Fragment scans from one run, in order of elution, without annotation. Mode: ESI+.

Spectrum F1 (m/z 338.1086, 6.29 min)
strong (>30%): 125.0314 183.0993 186.9987 213.0007 214.9839 227.0284 229.9732 240.8767 277.0577 279.2292 290.8342 295.9177 296.1502 298.8693 304.1816 317.1662 319.2762 320.2822 324.3650 336.3019

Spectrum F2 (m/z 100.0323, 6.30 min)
strong (>30%): 79.0238 85.5208 88.0224 97.0259
medium (5-30%): 79.6683 91.6073

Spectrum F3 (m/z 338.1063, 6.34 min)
strong (>30%): 95.0832 124.1193 211.0407 237.1484 252.9452 261.0522 296.9508 298.1338 302.9204 313.2006 338.1084
medium (5-30%): 208.8804 218.0402 218.1018 256.9158 293.1231 293.1980 295.0629 303.0450 303.1211 303.2596 318.1648

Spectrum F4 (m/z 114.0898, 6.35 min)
strong (>30%): 114.0911
medium (5-30%): 74.9324 97.0805 101.0233

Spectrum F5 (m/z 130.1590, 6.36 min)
strong (>30%): 106.5433 130.1564
medium (5-30%): 83.6941 99.5090 99.5343 108.5181 108.5346 111.0256 119.5360 127.7330

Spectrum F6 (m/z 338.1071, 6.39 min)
strong (>30%): 185.7801 209.1221 234.9407 234.9955 256.9640 257.8379 275.1056 293.9989 297.0883 303.1528 312.3064 313.1924 317.9136 338.1040
medium (5-30%): 125.0336 255.1953 285.8955 303.1839 316.9078 322.2953

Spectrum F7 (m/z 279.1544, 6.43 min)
strong (>30%): 83.0224 83.0804 106.0738 123.0805 123.1268 148.8914 149.0227 150.0263 151.0214 157.0359 165.0499 198.9933 204.8090 206.1084 212.9824 214.8551 214.9717 233.1216 237.0687 245.2117 257.1546 259.1732 273.9225
medium (5-30%): 123.1444 164.8660 167.0350 215.9112

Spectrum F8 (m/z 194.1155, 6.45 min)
strong (>30%): 97.9895 133.9699 135.0443 142.9937 169.9536 194.1191

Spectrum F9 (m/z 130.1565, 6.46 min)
strong (>30%): 130.1587
medium (5-30%): 111.9659 115.0175 121.0840 127.0173

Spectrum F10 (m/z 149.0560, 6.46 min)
strong (>30%): 149.0218 149.0586
medium (5-30%): 148.0849 149.1196

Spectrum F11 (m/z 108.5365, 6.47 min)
strong (>30%): 77.6496 96.0082 98.5146
medium (5-30%): 91.0354

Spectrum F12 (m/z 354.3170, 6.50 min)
strong (>30%): 75.0288 75.0409 107.1000 127.1002 131.0872 132.0921 141.1220 147.0810 147.9229 158.9626 159.1105 166.9967 178.9933 212.8785 216.0604 236.1118 265.0145 273.0680 288.9282 301.0447 312.9316 313.3009 314.2059 324.3072 331.2981 332.2997 336.0681 338.2692

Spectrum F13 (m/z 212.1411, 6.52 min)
strong (>30%): 97.9954 125.9873 133.0810 147.9895 165.0705 169.0900 212.1406
medium (5-30%): 92.0510 102.9666 105.0364 155.0150 157.0287 170.1040 188.9663 196.1046

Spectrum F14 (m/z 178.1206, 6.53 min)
strong (>30%): 119.0453 178.1204
medium (5-30%): 116.0004 143.9963 158.9526 161.0674

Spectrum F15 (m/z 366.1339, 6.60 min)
strong (>30%): 105.0284 117.0885 125.0225 162.0681 197.9771 205.0941 210.0805 221.0833 253.8886 265.0505 282.9119 283.0523 287.1203 313.1922 315.2008 320.2039 330.2595 331.2863 338.8988 342.9694 343.0909 345.0710 360.2830 364.2026 366.1332
medium (5-30%): 168.8697 216.1104 361.7258

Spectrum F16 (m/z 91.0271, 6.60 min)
strong (>30%): 79.0167 80.0200 88.0235 91.0279

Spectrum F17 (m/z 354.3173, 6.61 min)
strong (>30%): 95.0213 97.0453 115.0560 130.0735 141.1740 216.0518 227.1330 270.8979 273.0025 289.1717 295.1894 295.2738 313.2954 314.0158 321.0222 331.3033 331.8579 332.2755 349.3115 351.3285 352.1636
medium (5-30%): 117.0733 125.9866 147.0996 229.0273 289.2630 333.2970 333.3093

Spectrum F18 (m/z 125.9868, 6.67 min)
strong (>30%): 84.9616 111.9976
medium (5-30%): 93.9971

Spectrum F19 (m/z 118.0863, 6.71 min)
strong (>30%): 105.0182 118.0844
medium (5-30%): 80.5347 86.5311

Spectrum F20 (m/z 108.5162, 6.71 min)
strong (>30%): 87.0073 98.5107
medium (5-30%): 99.5126 100.2417

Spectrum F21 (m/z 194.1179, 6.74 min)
strong (>30%): 89.0586 131.9918 135.0491 140.9947 176.0589 176.9780 187.9976
medium (5-30%): 162.0504

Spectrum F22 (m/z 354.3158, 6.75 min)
strong (>30%): 79.0024 115.0516 118.0690 119.0712 129.0687 147.0850 155.0247 161.0572 162.1008 177.1311 198.9429 265.1471 288.9146 293.2592 324.9231 328.8442 330.3022 331.1265 331.3019 334.0339 336.3158 349.3109 354.3127
medium (5-30%): 200.9358 294.9876 313.1943 314.2939 338.9860

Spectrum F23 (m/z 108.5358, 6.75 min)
strong (>30%): 89.5093 98.0169 98.5111 107.0239
medium (5-30%): 87.0050 88.5097

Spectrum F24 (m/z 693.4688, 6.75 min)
strong (>30%): 693.4747
medium (5-30%): 209.0958 218.0166 277.8320 288.9247 308.8900 331.0939 364.1261 399.9482 401.2293 443.1904 444.1283 488.9682 526.2338 542.6488 546.8710 548.8206 565.9692 593.0287 609.1654 614.7074 625.1359 641.3030 673.4771 675.0514 682.6495 688.4999 690.4991

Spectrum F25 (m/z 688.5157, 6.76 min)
strong (>30%): 175.0393 177.1020 216.9027 235.9285 241.1509 267.2488 271.0645 309.1731 325.0916 337.1147 471.0600 599.0710 599.7865 648.0967 654.6313 654.9569 665.7251 680.8018 688.5154
medium (5-30%): 117.0883 133.0511 250.9226 368.8831 400.8113 503.3097 553.2209 641.1318 671.5078

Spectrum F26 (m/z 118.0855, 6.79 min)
strong (>30%): 118.0871

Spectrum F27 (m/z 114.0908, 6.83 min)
strong (>30%): 114.0905
medium (5-30%): 99.0254

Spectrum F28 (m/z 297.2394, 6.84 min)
strong (>30%): 297.2362
medium (5-30%): 95.0913 177.0100 198.9912 221.1634 223.2079 225.8530 255.2401 261.0080 262.3006 280.9296
weak (<5%): 125.0293

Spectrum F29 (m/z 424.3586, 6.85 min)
strong (>30%): 189.0432 212.9922 231.9856 263.8709 265.1026 276.9125 280.1538 288.9358 295.0739 301.2766 305.8797 323.2172 331.2071 350.2235 354.9079 365.0952 365.1331 365.1674 369.9809 407.3300 414.7739 418.8161
medium (5-30%): 292.9164 339.2250 383.0684 407.2698 410.8561

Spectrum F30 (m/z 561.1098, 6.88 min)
strong (>30%): 80.9511 193.9122 216.0671 251.0591 260.9216 264.0068 288.9260 292.9337 307.1643 311.2506 326.1404 361.8893 375.1421 376.4600 378.4645 388.2650 395.8141 400.9285 442.4982 451.1329 455.9464 460.8238 498.2184 510.3291 518.9968 522.2217 534.9729 561.1064

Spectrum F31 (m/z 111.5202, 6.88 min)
strong (>30%): 90.5224 97.0103 99.5089 100.5128 103.9233 108.5213 108.5371 109.5137
medium (5-30%): 90.6606 105.2977 108.6427

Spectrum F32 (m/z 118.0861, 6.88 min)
strong (>30%): 86.3188 97.2376 118.0860

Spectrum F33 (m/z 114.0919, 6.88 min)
strong (>30%): 102.5056 111.5167 114.0922
medium (5-30%): 96.0806

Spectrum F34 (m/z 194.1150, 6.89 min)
strong (>30%): 133.9704 140.0288 147.1289 150.0951 152.9310 154.1158 168.9785 182.0359 194.1141
medium (5-30%): 108.9806 112.0546 135.0450 136.0700 151.9370 169.9437 188.0279

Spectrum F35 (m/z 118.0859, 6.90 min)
strong (>30%): 118.0851
medium (5-30%): 118.0565 118.3223

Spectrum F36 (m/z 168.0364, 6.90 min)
strong (>30%): 84.9575 108.9987 125.9914 128.9720 143.9971 151.0132 168.0374
medium (5-30%): 102.9669 140.0430 151.8758 152.1944

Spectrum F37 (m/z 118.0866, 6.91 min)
strong (>30%): 118.0855
medium (5-30%): 99.9693

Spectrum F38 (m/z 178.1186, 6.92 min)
strong (>30%): 97.9896 119.0542 137.9780 139.9817 147.0806 159.0106 166.0402

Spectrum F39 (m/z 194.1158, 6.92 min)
strong (>30%): 134.8875 138.0597 159.0080 165.0350 194.1185
medium (5-30%): 136.0676 137.9663 169.9954 170.9401 175.0318 176.1144

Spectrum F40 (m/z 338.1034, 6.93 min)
strong (>30%): 125.0181 185.0467 200.7757 232.8795 274.0583 278.8741 293.9718 319.2922 326.1147
medium (5-30%): 273.3347 311.2185

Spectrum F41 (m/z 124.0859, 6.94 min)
strong (>30%): 124.0850
medium (5-30%): 100.0349 107.0612
weak (<5%): 97.0317

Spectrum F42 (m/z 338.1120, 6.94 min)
strong (>30%): 127.0736 151.0927 183.8858 183.9963 203.9940 218.0384 220.9535 237.9579 243.0538 251.8720 279.0833 279.1299 280.0905 282.3039 283.0927 295.0500 297.1160 298.1002 319.2835
medium (5-30%): 95.0583

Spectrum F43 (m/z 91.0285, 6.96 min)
strong (>30%): 79.0255 81.5189 88.0207

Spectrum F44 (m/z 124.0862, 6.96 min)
strong (>30%): 84.9592 91.0260 100.0308 105.9451 124.0845

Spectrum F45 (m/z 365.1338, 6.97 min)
strong (>30%): 183.9907 207.1489 218.9455 247.0304 257.2444 259.9424 332.2059 338.1892 343.9567 352.7834 359.2535 363.2055 363.3154 365.1336
medium (5-30%): 133.0766 217.9788 312.7843 319.9797 341.2229 363.2472

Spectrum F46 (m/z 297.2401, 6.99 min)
strong (>30%): 142.9937 159.0101 192.9354 230.0722 297.2382
medium (5-30%): 95.0890 109.0985 161.1000 169.8498 177.1655 178.9772 183.1366 183.9014 200.0407 245.2366 250.9288 250.9729 279.2585

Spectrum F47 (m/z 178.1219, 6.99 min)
strong (>30%): 114.9748 120.0581 158.9550 178.1223
medium (5-30%): 155.9344

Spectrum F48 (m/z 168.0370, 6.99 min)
strong (>30%): 82.0292 84.9590 116.0045 125.9865 143.9966 146.0261 151.0129 152.0247 153.1149 161.1631 168.0405
medium (5-30%): 85.0121 149.9411

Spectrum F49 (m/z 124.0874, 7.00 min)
strong (>30%): 91.0220 95.0464 97.0275 99.0291 100.0386 124.0862
medium (5-30%): 82.0256 93.0569 99.9809

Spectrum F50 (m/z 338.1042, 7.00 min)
strong (>30%): 125.0333 169.0502 240.1548 257.1547 277.2159 279.1855 292.9256 303.3010 313.1945 320.3028 336.3230 338.1061
medium (5-30%): 215.0679 331.2241 335.3503

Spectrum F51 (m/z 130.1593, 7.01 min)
strong (>30%): 130.1578
medium (5-30%): 120.0189

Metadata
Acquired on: maXis
Sample: run type: blank; method: C18 reverse phase, ESI positive, maXis Impact HD
Project: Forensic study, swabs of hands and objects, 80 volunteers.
